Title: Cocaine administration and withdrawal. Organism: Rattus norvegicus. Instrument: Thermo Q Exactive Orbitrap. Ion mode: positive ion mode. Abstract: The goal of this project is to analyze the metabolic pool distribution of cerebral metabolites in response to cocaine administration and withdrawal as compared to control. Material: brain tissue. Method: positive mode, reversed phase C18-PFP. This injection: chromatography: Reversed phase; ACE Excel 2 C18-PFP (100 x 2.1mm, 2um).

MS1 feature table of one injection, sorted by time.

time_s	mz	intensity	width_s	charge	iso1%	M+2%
185	504.4	3.1e4	3	-	-	-
185	206.5	3.0e4	5	-	-	-
185	907.0	3.0e4	3	-	-	-
186	773.9	5.9e4	3	-	-	-
186	678.3	3.2e4	3	-	-	-
186	273.1	3.0e4	1	-	-	-
186	955.3	2.7e4	4	-	-	-
186	732.0	1.2e5	2	-	-	-
186	812.8	1.0e5	3	-	-	-
186	702.3	9.1e4	3	-	-	-
186	777.2	7.0e4	4	-	-	-
186	610.9	6.6e4	2	-	-	-
186	817.9	5.6e4	5	-	-	-
186	636.6	5.5e4	6	-	-	-
186	749.9	5.1e4	4	-	-	-
186	853.2	4.7e4	4	-	-	-
186	621.9	3.8e4	3	-	-	-
186	637.9	3.5e4	4	-	-	-
186	801.4	3.4e4	5	-	-	-
186	808.8	3.3e4	5	-	-	-
186	683.0	3.1e4	7	-	-	-
186	618.8	2.8e4	8	-	-	-
186	623.0	2.8e4	4	-	-	-
187	774.5	1.2e5	3	1	58	-
187	776.6	8.6e4	6	1	56	-
187	763.5	6.5e4	5	1	51	-
187	802.4	6.4e4	3	-	-	-
187	620.0	6.3e4	4	-	-	-
187	614.2	4.9e4	2	1	60	-
187	877.3	4.6e4	3	-	-	-
187	823.0	4.2e4	4	-	-	-
187	852.7	3.9e4	3	-	-	-
187	745.9	3.3e4	3	-	-	-
187	642.7	3.0e4	4	-	-	-
187	779.0	2.7e4	3	-	-	-
187	851.9	2.7e4	4	-	-	-
187	713.0	2.6e4	4	-	-	-
187	976.1	8.3e4	3	-	-	-
187	854.3	6.4e4	3	-	-	-
187	797.9	5.9e4	3	-	-	-
